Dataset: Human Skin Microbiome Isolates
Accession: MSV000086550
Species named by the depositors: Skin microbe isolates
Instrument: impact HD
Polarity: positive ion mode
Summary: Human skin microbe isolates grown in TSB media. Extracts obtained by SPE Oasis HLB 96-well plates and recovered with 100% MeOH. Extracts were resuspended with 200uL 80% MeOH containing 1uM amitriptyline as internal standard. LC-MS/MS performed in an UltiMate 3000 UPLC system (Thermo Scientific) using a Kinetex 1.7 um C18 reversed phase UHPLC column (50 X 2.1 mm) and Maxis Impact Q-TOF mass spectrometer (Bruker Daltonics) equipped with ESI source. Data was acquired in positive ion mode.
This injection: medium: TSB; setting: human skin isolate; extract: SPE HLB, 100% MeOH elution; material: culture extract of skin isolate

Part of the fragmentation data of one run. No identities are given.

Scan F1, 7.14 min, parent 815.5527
203.0307 1
434.4402 1
459.4528 1
603.3360 1
635.4899 1
651.4811 1
653.4956 10
654.4982 5
655.4990 1
815.5526 100

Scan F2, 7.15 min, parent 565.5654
95.0555 1
281.2816 14
282.2673 99
283.2692 23
284.2758 5
299.2938 22
300.2974 6
309.3145 16
310.3002 100
311.3024 23
312.3096 3
327.3258 19
328.3300 5
563.3704 1
565.5596 4

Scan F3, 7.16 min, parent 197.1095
70.0316 44
72.0481 16
91.0232 28
98.0301 61
100.0461 20
112.0004 7
123.0635 7
124.0861 39
126.0543 7
137.0468 12
141.1162 15
152.0838 7
153.0426 33
154.0510 100
155.0538 7
169.1114 30
180.0844 16
197.1092 30

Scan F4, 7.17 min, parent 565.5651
281.2824 18
282.2668 100
283.2700 25
284.2766 4
299.2934 19
300.2978 5
309.3168 18
310.2996 93
311.3040 21
312.3078 2
327.3270 18
328.3322 6
565.5660 4

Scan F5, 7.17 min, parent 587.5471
455.9783 1
475.9839 1
531.2399 1
558.0151 12
559.0178 2
585.4420 2
585.4838 1
586.0463 2
587.5469 100

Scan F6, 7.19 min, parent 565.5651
281.2823 17
282.2661 100
283.2705 24
284.2764 3
299.2944 19
300.2967 4
309.3144 16
310.2989 94
311.3030 23
312.3055 2
327.3262 16
328.3304 5
565.5643 4

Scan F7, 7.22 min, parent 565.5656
281.2824 16
282.2668 100
283.2701 21
284.2763 2
299.2939 20
300.2981 4
309.3152 17
310.2995 99
311.3038 25
312.3104 3
327.3271 19
328.3297 5
565.5644 4

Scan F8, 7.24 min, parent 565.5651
281.2820 14
282.2667 100
283.2699 21
284.2750 2
299.2939 17
300.2969 2
309.3147 13
310.2997 91
311.3030 25
312.3069 2
327.3257 16
328.3303 6
565.5665 4

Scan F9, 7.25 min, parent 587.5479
178.8788 1
195.0862 1
308.2835 1
393.9698 1
419.1188 1
437.1909 1
455.9830 1
456.9927 1
475.1798 2
475.9890 1
496.0031 1
531.2413 1
532.2510 1
558.0135 5
585.4598 1
586.0411 1
587.5485 100

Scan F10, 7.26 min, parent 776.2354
149.0216 10
167.0356 13
223.0464 30
225.0291 15
281.0370 12
284.9970 26
299.0502 53
300.0509 13
301.0499 10
355.0609 100
356.0614 35
357.0585 26
359.0193 47
360.0199 16
371.0929 28
372.0937 10
429.0817 18
430.0830 12

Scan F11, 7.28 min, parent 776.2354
223.0468 37
225.0272 21
281.0381 12
284.9966 24
299.0500 62
300.0525 13
341.0076 11
355.0604 100
356.0612 34
357.0599 20
359.0194 48
360.0202 14
361.0186 11
371.0912 33
372.0935 13
429.0811 23
430.0838 10
445.1135 10

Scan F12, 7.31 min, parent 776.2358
73.0144 11
223.0475 33
225.0246 15
281.0393 15
284.9966 34
299.0495 54
301.0475 10
341.0071 10
355.0607 100
356.0619 36
357.0613 10
359.0186 40
360.0204 12
361.0153 10
371.0938 28
372.0935 13
373.0886 13
429.0835 18

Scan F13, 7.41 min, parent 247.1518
70.0344 2
83.0277 4
98.0315 5
103.0241 2
107.0327 6
120.0537 14
124.0611 100
125.0640 7
148.0639 26
149.0625 2
154.0509 11
165.0922 7
217.1137 3

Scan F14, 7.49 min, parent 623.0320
289.9318 8
290.9157 4
329.9493 4
331.9435 13
351.9507 9
353.9475 4
373.9572 4
393.9631 23
413.9708 14
415.9656 14
455.9818 21
457.9775 6
475.9893 23
477.9848 39
540.0039 100
541.0069 9
558.0143 32
623.0318 85

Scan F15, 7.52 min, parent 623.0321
287.9364 5
289.9312 6
290.9142 4
291.9275 5
331.9444 12
351.9509 9
373.9568 4
393.9639 25
413.9701 15
415.9666 15
455.9829 19
457.9796 6
475.9890 22
477.9854 38
540.0038 100
541.0048 10
558.0148 34
623.0315 86

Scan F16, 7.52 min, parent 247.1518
83.0289 5
103.0241 2
107.0317 11
120.0539 9
124.0611 100
125.0646 6
131.0249 2
148.0630 32
149.0673 2
153.0427 2
154.0525 11
165.0930 8

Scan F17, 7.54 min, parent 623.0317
125.9659 5
289.9317 7
329.9500 5
331.9438 14
351.9525 11
353.9474 5
373.9555 5
393.9639 24
413.9704 15
415.9669 15
455.9820 21
457.9791 7
475.9897 26
477.9855 38
540.0044 100
541.0059 9
558.0155 33
623.0321 88

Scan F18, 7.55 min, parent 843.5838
203.0351 1
355.0604 1
679.5175 2
680.5186 1
681.5306 6
682.5339 2
683.5345 1
841.5769 1
843.5851 100

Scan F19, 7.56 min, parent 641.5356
83.0550 6
85.0695 7
95.0561 7
97.0722 15
111.0887 15
125.1082 6
135.0919 12
255.2189 31
283.2506 100
284.2525 14
311.2828 38
312.2825 16
349.3337 7
443.4584 18
444.4537 7
461.4684 23
462.4690 9
523.4702 6

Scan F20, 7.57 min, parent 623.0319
269.9240 4
289.9315 5
291.9259 5
331.9442 12
351.9508 7
373.9560 4
393.9642 22
395.9605 4
413.9713 14
415.9669 14
455.9830 19
457.9782 6
475.9903 20
477.9848 38
540.0039 100
541.0061 9
558.0158 32
623.0320 88

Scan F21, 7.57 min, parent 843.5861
203.0367 1
299.0475 1
355.0605 1
480.4826 1
603.3337 1
663.5085 1
679.5078 1
681.5281 10
682.5341 5
683.5374 1
841.1631 1
841.5730 1
843.5848 100

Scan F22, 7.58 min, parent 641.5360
81.0384 9
83.0545 10
85.0690 7
95.0552 11
97.0709 11
109.0746 8
111.0905 19
123.0913 7
125.1059 12
255.2161 26
283.2508 100
284.2542 8
311.2817 20
443.4563 25
444.4587 6
461.4673 29
462.4706 12
523.4662 6

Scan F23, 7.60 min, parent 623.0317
289.9314 7
311.9370 5
331.9435 11
351.9503 8
353.9458 4
393.9633 22
395.9590 5
413.9713 14
415.9676 13
455.9823 19
457.9778 6
475.9888 21
477.9849 41
478.9837 4
540.0038 100
541.0050 10
558.0150 34
623.0316 83

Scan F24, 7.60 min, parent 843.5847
223.0482 1
284.9986 2
299.0492 1
355.0588 3
359.0151 1
371.0954 1
445.1109 1
603.3410 1
679.5148 2
681.5340 12
682.5335 4
683.5392 1
843.5844 100

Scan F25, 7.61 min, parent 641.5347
84.9972 4
85.0703 6
97.0727 11
107.9399 5
111.0885 14
112.0934 6
121.0768 6
123.0916 5
255.2162 31
256.2206 5
283.2508 100
284.2549 15
311.2820 30
312.2849 7
443.4624 9
461.4689 9
523.4710 12
639.4160 4

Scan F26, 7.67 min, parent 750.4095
190.8823 2
283.2555 1
693.3474 2
694.3616 3
709.3826 100
710.3857 50
711.3838 51
712.3827 24
713.3854 3
750.4064 2

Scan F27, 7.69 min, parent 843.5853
355.0595 2
359.0227 2
681.5291 6
682.5275 2
683.5400 2
843.5851 100

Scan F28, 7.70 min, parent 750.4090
124.0632 2
194.9863 2
460.2906 1
513.2551 2
693.3535 3
695.3703 1
709.3822 100
710.3864 52
711.3832 50
712.3856 22
713.3841 3

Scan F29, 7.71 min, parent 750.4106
105.0391 1
122.0696 2
124.0627 2
194.9831 2
198.9543 1
313.2593 2
693.3428 3
695.3514 1
696.3530 1
709.3821 100
710.3862 56
711.3814 56
712.3851 25
713.3932 5
747.3843 1
750.4086 2

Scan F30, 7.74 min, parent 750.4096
105.0414 4
115.0492 1
122.0706 4
124.0611 2
194.9855 2
195.1169 2
513.2488 2
569.3203 2
693.3433 3
694.3523 1
709.3820 100
710.3861 55
711.3816 69
712.3839 24
713.3876 5
747.3539 1

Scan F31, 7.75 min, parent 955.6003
511.2915 8
793.4488 4
793.5541 61
794.5489 29
795.5582 8
955.6021 100

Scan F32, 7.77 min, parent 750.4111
105.0405 2
122.0711 1
124.0607 4
139.0514 1
194.9834 1
198.9610 1
513.2537 3
693.3516 2
694.3538 2
695.3402 2
709.3829 100
710.3861 57
711.3821 61
712.3845 23
713.3853 4
750.4031 2

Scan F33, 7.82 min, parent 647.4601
147.0930 11
189.1429 3
235.0328 3
291.1046 14
347.1672 21
348.1690 5
385.2226 6
403.2338 5
423.1987 2
441.2880 15
442.2880 8
591.3937 5
608.4135 5
609.4272 2
647.4598 100

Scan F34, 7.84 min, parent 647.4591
147.0937 10
189.1456 4
235.0349 3
291.1039 8
292.1067 2
347.1696 20
348.1737 5
385.2238 5
403.2328 4
441.2857 21
442.2861 4
551.5149 1
591.3950 3
608.4217 6
609.4231 3
645.3647 2
645.5355 2
647.4581 100

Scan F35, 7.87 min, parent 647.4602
133.0763 2
147.0930 7
189.1439 5
235.0339 2
291.1001 11
329.1613 2
347.1678 21
348.1695 3
349.1775 2
385.2180 6
403.2315 3
441.2872 24
442.2879 7
585.5305 2
591.3908 2
608.4203 13
609.4280 3
647.4588 100

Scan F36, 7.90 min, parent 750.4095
693.3492 2
695.3559 1
709.3821 100
710.3847 49
711.3824 55
712.3845 24
713.3876 6
750.4179 2

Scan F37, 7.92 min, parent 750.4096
681.5355 1
693.3447 2
694.3568 1
695.3494 2
709.3826 100
710.3868 50
711.3817 57
712.3863 22
713.3859 3

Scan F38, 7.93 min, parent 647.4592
133.0780 2
147.0937 11
189.1457 5
190.1478 2
291.1057 5
347.1677 16
348.1742 4
385.2271 5
403.2313 3
441.2850 21
442.2866 4
443.2900 2
585.5218 2
591.3966 4
592.4033 2
608.4213 7
609.4264 7
647.4597 100

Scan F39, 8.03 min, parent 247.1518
65.9984 2
83.0279 2
107.0332 10
120.0518 2
124.0609 100
125.0646 6
148.0637 24
149.0655 3
154.0509 3
165.0918 11
189.0938 3

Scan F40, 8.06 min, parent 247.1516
66.0004 2
83.0289 5
98.0297 3
107.0304 5
120.0552 3
124.0610 100
125.0624 6
148.0639 20
149.0652 2
154.0485 3
165.0909 11
166.1002 2
172.0912 2
189.0933 2

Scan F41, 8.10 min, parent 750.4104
283.2495 3
311.2853 3
693.3517 2
695.3572 2
709.3818 100
710.3854 46
711.3798 52
712.3850 22
713.3865 3

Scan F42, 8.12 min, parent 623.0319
269.9240 5
287.9340 5
289.9292 6
331.9436 10
333.9381 5
351.9517 9
353.9445 4
393.9647 23
413.9685 17
415.9651 14
455.9814 21
457.9780 5
475.9901 24
477.9864 40
540.0039 100
541.0034 10
558.0152 31
623.0310 91

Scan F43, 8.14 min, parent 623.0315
289.9327 6
290.9138 5
291.9257 4
311.9355 5
331.9435 10
351.9502 9
353.9460 5
393.9628 22
413.9703 15
415.9672 14
455.9828 21
457.9795 6
475.9892 25
477.9872 34
540.0041 100
541.0040 10
558.0151 31
623.0325 86

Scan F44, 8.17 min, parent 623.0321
125.9660 5
287.9362 5
289.9295 7
291.9236 6
331.9450 12
351.9532 10
393.9637 25
395.9603 5
413.9713 16
415.9662 13
455.9840 20
457.9787 7
475.9898 24
477.9844 47
540.0038 100
541.0034 8
558.0147 31
623.0317 78

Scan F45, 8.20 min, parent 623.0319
269.9241 5
289.9295 6
331.9439 12
351.9506 7
353.9456 4
373.9572 5
393.9645 21
413.9708 14
415.9666 11
455.9830 19
457.9814 5
475.9891 23
477.9845 35
478.9842 4
540.0045 100
541.0063 9
558.0149 31
623.0307 79

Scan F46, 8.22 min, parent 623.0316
289.9303 6
329.9508 5
331.9436 18
333.9400 5
351.9494 9
373.9577 5
393.9633 25
395.9609 5
413.9702 13
415.9672 12
455.9835 18
457.9769 6
475.9882 20
477.9852 40
540.0036 100
541.0063 8
558.0146 30
623.0326 71

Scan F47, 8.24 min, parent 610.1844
149.0218 14
167.0349 17
239.0781 32
266.9842 20
281.0409 17
284.9970 47
286.0004 11
286.9939 10
299.0500 54
300.0471 11
344.9720 11
355.0601 100
356.0587 39
357.0594 26
373.0731 12
400.9710 16
418.9890 14
539.4448 14

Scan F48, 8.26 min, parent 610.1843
73.0146 12
91.0277 12
149.0213 25
167.0345 19
221.0664 16
239.0789 51
266.9846 15
281.0369 12
284.9965 57
285.9953 16
299.0491 41
300.0520 18
355.0600 100
356.0604 44
357.0589 25
415.0303 16
418.9908 15
539.4380 13

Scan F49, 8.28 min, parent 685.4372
685.4375 100

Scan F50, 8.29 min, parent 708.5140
383.1320 3
423.1774 4
439.2016 16
440.2028 4
495.2634 87
496.2650 25
497.2836 3
513.4238 2
551.3270 92
552.3293 33
553.3351 10
607.3906 100
608.3961 43
609.4041 9
663.4538 57
664.4600 35
665.4600 6
706.3864 2

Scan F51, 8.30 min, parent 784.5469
105.0415 88
106.0449 10
122.0705 85
123.0719 10
124.0610 100
125.0639 10
194.9832 4
439.1970 8
495.2623 67
496.2630 13
497.2719 4
551.3271 68
552.3317 32
607.3909 68
608.3952 22
609.4021 6
663.4520 53
664.4550 18

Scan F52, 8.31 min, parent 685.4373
685.4372 100

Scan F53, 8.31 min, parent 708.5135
237.0918 2
439.1987 19
440.1980 6
495.2632 94
496.2687 28
497.2701 5
539.4430 4
551.3281 100
552.3325 39
553.3328 14
607.3906 78
608.3953 47
609.3958 9
610.4045 2
663.4546 70
664.4564 34
665.4601 10
708.5047 2

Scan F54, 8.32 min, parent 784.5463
105.0415 82
106.0446 8
122.0701 95
123.0731 8
124.0606 100
439.1991 11
495.2625 66
496.2667 27
497.2672 6
551.3265 75
552.3331 22
553.3336 6
607.3914 80
608.3917 31
609.3936 8
663.4548 58
664.4544 23
665.4601 8

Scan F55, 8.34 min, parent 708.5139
383.1347 3
439.2004 21
440.2021 6
495.2614 93
496.2658 30
497.2752 3
539.4431 4
540.4377 2
551.3261 100
552.3292 35
553.3356 9
607.3909 87
608.3929 52
609.3980 10
610.3978 2
663.4546 64
664.4583 34
665.4597 9

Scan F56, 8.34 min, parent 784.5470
103.0250 4
105.0414 86
122.0702 68
123.0715 9
124.0608 100
125.0636 9
439.1958 8
495.2610 53
496.2641 16
551.3265 77
552.3320 29
553.3306 4
607.3935 73
608.3935 30
609.3934 5
663.4561 46
664.4584 26
665.4673 4

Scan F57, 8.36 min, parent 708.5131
439.1972 21
440.2025 7
495.2620 90
496.2665 24
497.2729 6
539.4377 2
551.3264 100
552.3301 40
553.3383 7
554.3311 1
607.3921 95
608.3929 42
609.3966 9
663.4534 69
664.4556 36
665.4602 8
688.4633 1
705.4043 2

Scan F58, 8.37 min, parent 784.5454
105.0412 65
106.0458 6
122.0703 70
123.0743 8
124.0608 100
125.0639 7
439.1972 10
495.2621 50
496.2655 15
551.3274 82
552.3315 26
553.3337 4
607.3907 59
608.3928 27
609.3914 4
663.4536 42
664.4554 24
665.4601 4

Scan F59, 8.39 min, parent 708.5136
383.1297 4
439.1986 20
440.1994 8
495.1895 2
495.2631 100
496.2656 32
497.2730 7
539.4293 1
551.3289 99
552.3298 39
553.3355 8
607.3903 95
608.3942 42
609.3967 8
610.3932 2
663.4570 58
664.4570 31
665.4619 8

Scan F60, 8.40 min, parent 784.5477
105.0410 54
106.0455 8
122.0703 60
123.0731 7
124.0610 100
125.0612 8
439.1982 7
495.2630 43
496.2645 13
551.3268 63
552.3281 24
553.3323 4
607.3898 73
608.3943 31
609.4036 7
663.4557 40
664.4572 23
665.4551 5

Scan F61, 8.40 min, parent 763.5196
100.0835 4
101.0424 100
102.0433 9
102.0991 13
495.2600 14
496.2636 5
551.3270 15
552.3245 6
607.3882 24
608.3966 7
663.4521 11
664.4615 6

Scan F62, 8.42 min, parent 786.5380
105.0414 67
106.0434 6
122.0704 64
123.0717 8
124.0609 100
125.0629 8
439.2003 9
495.2624 59
496.2671 18
551.3264 71
552.3290 28
553.3328 4
607.3903 64
608.3962 27
609.3993 5
663.4548 41
664.4562 23
665.4622 4

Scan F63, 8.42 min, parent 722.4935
439.1991 3
495.2625 11
496.2664 3
551.3280 10
552.3313 4
607.3904 9
608.3943 3
663.4551 5
664.4567 2
685.4374 100
686.4406 33
687.4444 2
703.4505 1

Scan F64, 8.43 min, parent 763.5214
101.0418 100
102.0454 7
102.0997 12
439.2003 4
495.2625 23
496.2604 5
551.3268 28
552.3325 4
607.3902 23
608.3936 7
663.4532 12
664.4628 5

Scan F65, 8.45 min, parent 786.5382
105.0415 69
106.0449 8
122.0698 71
123.0728 8
124.0608 100
125.0613 12
439.1974 11
495.2627 47
496.2666 17
551.3273 62
552.3300 21
553.3341 7
607.3910 54
608.3949 28
609.3965 6
663.4550 36
664.4595 18
665.4624 3

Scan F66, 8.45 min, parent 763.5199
101.0425 100
102.0449 7
102.0982 8
194.9832 6
198.9544 4
495.2660 15
551.3262 18
552.3423 7
607.3923 15
608.4091 5
663.4470 7
664.3193 6

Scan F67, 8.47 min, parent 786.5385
105.0420 85
106.0454 5
122.0701 75
123.0723 10
124.0608 100
125.0640 5
439.1980 9
440.2020 3
495.2638 63
496.2658 17
551.3267 62
552.3304 24
553.3315 5
607.3893 54
608.3926 22
609.3986 7
663.4543 38
664.4602 14

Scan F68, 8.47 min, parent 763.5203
101.0419 100
102.0441 4
102.0991 7
495.2686 11
551.3286 14
607.3922 14
608.3922 4
663.4451 6
664.3211 4

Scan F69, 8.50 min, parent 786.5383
103.0256 3
105.0414 69
106.0447 7
122.0702 68
123.0728 12
124.0612 100
125.0643 6
439.1999 10
495.2642 53
496.2664 17
551.3278 55
552.3297 25
553.3336 5
607.3891 53
608.3959 22
609.3930 6
663.4537 31
664.4579 14

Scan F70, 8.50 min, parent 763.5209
101.0426 100
102.0467 5
102.0981 9
103.1015 5
495.2631 16
496.2763 3
551.3280 14
552.3309 4
607.3893 19
608.3954 8
663.4584 8
664.4521 6

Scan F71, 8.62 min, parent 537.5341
90.9463 2
158.9423 1
205.0688 1
256.2498 3
281.2826 14
282.2672 100
283.2683 22
284.2807 5
285.2860 1
299.2943 17
300.2975 1
310.2951 1
311.2852 5
363.7799 1
537.5267 2

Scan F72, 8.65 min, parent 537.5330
122.0708 1
226.9363 2
254.2342 1
256.2507 2
281.2825 15
282.2667 100
283.2692 19
284.2786 3
299.2945 16
300.2963 5
301.2969 1
310.3025 2
311.2872 1
497.2743 1
537.5293 2

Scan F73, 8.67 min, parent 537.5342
158.9446 1
254.2332 2
256.2475 2
281.2833 17
282.2667 100
283.2705 18
284.2775 2
299.2934 12
300.2971 4
310.3010 2
311.2831 2
537.5306 1

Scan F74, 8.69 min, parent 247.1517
66.0007 3
83.0294 2
107.0315 11
120.0542 4
124.0611 100
125.0640 5
148.0634 23
149.0637 2
165.0914 7
189.0969 3
